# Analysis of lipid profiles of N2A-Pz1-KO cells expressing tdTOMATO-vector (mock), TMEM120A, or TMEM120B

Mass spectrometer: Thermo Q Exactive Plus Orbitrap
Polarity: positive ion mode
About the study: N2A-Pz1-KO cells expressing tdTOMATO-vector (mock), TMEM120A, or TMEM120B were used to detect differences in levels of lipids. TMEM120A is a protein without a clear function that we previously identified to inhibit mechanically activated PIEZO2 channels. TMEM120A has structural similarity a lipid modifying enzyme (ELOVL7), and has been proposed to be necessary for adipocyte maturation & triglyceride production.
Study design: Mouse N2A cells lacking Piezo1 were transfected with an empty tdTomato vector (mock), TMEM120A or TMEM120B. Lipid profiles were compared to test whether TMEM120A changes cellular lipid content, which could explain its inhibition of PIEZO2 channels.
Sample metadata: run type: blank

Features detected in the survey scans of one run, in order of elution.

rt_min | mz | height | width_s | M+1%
6.74 | 764.347 | 2.7e4 | 10 | -
6.74 | 332.957 | 2.6e4 | 33 | -
6.74 | 404.283 | 2.1e4 | 12 | -
6.74 | 517.211 | 1.5e4 | 29 | -
6.74 | 419.081 | 1.4e4 | 24 | -
6.74 | 416.955 | 1.3e4 | 29 | -
6.75 | 390.267 | 3.7e4 | 11 | -
6.75 | 769.302 | 2.1e4 | 8 | -
6.75 | 301.164 | 1.7e4 | 8 | -
6.76 | 449.148 | 1.8e4 | 10 | -
6.76 | 558.420 | 1.6e4 | 32 | -
6.76 | 419.045 | 1.4e4 | 41 | -
6.77 | 332.968 | 4.1e4 | 45 | -
6.77 | 344.205 | 1.7e4 | 7 | -
6.78 | 339.111 | 2.5e4 | 24 | -
6.78 | 442.959 | 1.3e4 | 8 | -
6.79 | 381.217 | 1.9e4 | 45 | -
6.79 | 518.945 | 1.4e4 | 48 | -
6.80 | 333.997 | 1.8e4 | 52 | -
6.80 | 311.184 | 1.8e4 | 10 | -
6.80 | 396.274 | 1.3e4 | 31 | -
6.80 | 303.156 | 1.4e4 | 16 | -
6.81 | 508.286 | 1.8e4 | 11 | -
6.81 | 490.865 | 1.7e4 | 23 | -
6.81 | 309.205 | 1.6e4 | 13 | -
6.81 | 350.941 | 1.5e4 | 42 | -
6.82 | 436.942 | 5.2e4 | 51 | -
6.85 | 528.901 | 2.0e4 | 45 | -
6.85 | 317.129 | 1.9e4 | 7 | -
6.86 | 311.185 | 1.8e4 | 7 | -
6.86 | 453.209 | 1.8e4 | 22 | -
6.87 | 491.267 | 1.4e4 | 17 | -
6.87 | 534.928 | 1.4e4 | 30 | -
6.87 | 390.923 | 1.3e4 | 55 | -
6.87 | 371.204 | 1.3e4 | 56 | -
6.87 | 402.213 | 2.2e4 | 41 | -
6.87 | 319.194 | 1.4e4 | 13 | -
6.88 | 344.205 | 1.7e4 | 10 | -
6.90 | 334.155 | 2.0e4 | 8 | -
6.90 | 313.200 | 1.4e4 | 11 | -
6.91 | 368.977 | 2.7e4 | 62 | -
6.92 | 626.969 | 1.3e4 | 19 | -
6.93 | 317.129 | 2.1e4 | 4 | -
6.93 | 339.110 | 2.2e4 | 4 | -
6.93 | 454.915 | 2.0e4 | 64 | -
6.93 | 340.284 | 1.6e4 | 80 | -
6.95 | 495.219 | 1.7e4 | 23 | -
6.95 | 432.969 | 1.6e4 | 44 | -
6.95 | 311.184 | 1.5e4 | 6 | -
6.96 | 349.970 | 2.7e4 | 19 | -
6.96 | 317.129 | 2.0e4 | 3 | -
6.97 | 374.217 | 1.9e4 | 17 | -
6.97 | 344.205 | 1.8e4 | 15 | -
6.99 | 317.016 | 4.8e4 | 75 | -
6.99 | 360.209 | 1.5e4 | 56 | -
7.00 | 373.164 | 3.0e4 | 14 | -
7.00 | 428.336 | 1.7e4 | 21 | -
7.00 | 352.944 | 1.4e4 | 41 | -
7.01 | 317.129 | 2.1e4 | 4 | -
7.01 | 371.915 | 2.0e4 | 21 | -
7.01 | 429.961 | 1.3e4 | 11 | -
7.02 | 502.264 | 2.0e4 | 31 | -
7.02 | 616.462 | 1.7e4 | 36 | -
7.02 | 478.865 | 1.7e4 | 54 | -
7.02 | 832.316 | 1.5e4 | 19 | -
7.03 | 357.282 | 2.2e4 | 12 | -
7.04 | 544.873 | 1.8e4 | 49 | -
7.04 | 355.153 | 1.7e4 | 18 | -
7.04 | 368.242 | 1.4e4 | 11 | -
7.05 | 386.906 | 4.8e4 | 70 | -
7.05 | 407.044 | 2.6e4 | 72 | -
7.05 | 369.915 | 2.2e4 | 63 | -
7.05 | 316.265 | 1.9e4 | 25 | -
7.05 | 478.337 | 1.6e4 | 26 | -
7.05 | 422.274 | 1.5e4 | 57 | -
7.06 | 404.178 | 2.4e4 | 13 | -
7.06 | 500.321 | 2.1e4 | 30 | -
7.06 | 311.184 | 2.0e4 | 9 | -
7.06 | 371.915 | 1.8e4 | 39 | -
7.06 | 476.321 | 1.7e4 | 51 | -
7.06 | 442.352 | 1.5e4 | 18 | -
7.06 | 399.198 | 5.6e4 | 50 | -
7.06 | 431.246 | 1.6e4 | 36 | -
7.06 | 354.226 | 1.3e4 | 61 | -
7.07 | 358.342 | 3.3e4 | 26 | -
7.07 | 464.321 | 2.3e4 | 39 | -
7.07 | 462.305 | 2.3e4 | 41 | -
7.07 | 446.898 | 1.4e4 | 37 | -
7.08 | 401.185 | 2.8e4 | 42 | -
7.08 | 317.129 | 2.8e4 | 3 | -
7.08 | 660.369 | 1.4e4 | 12 | -
7.09 | 344.327 | 3.6e4 | 19 | -
7.09 | 425.175 | 2.0e4 | 13 | -
7.09 | 311.185 | 1.9e4 | 9 | -
7.09 | 468.910 | 1.3e4 | 50 | -
7.10 | 413.216 | 4.2e4 | 41 | 24
7.10 | 347.969 | 3.2e4 | 59 | -
7.10 | 349.970 | 2.6e4 | 35 | -
7.10 | 514.337 | 1.7e4 | 50 | -
7.11 | 352.962 | 3.6e4 | 72 | -
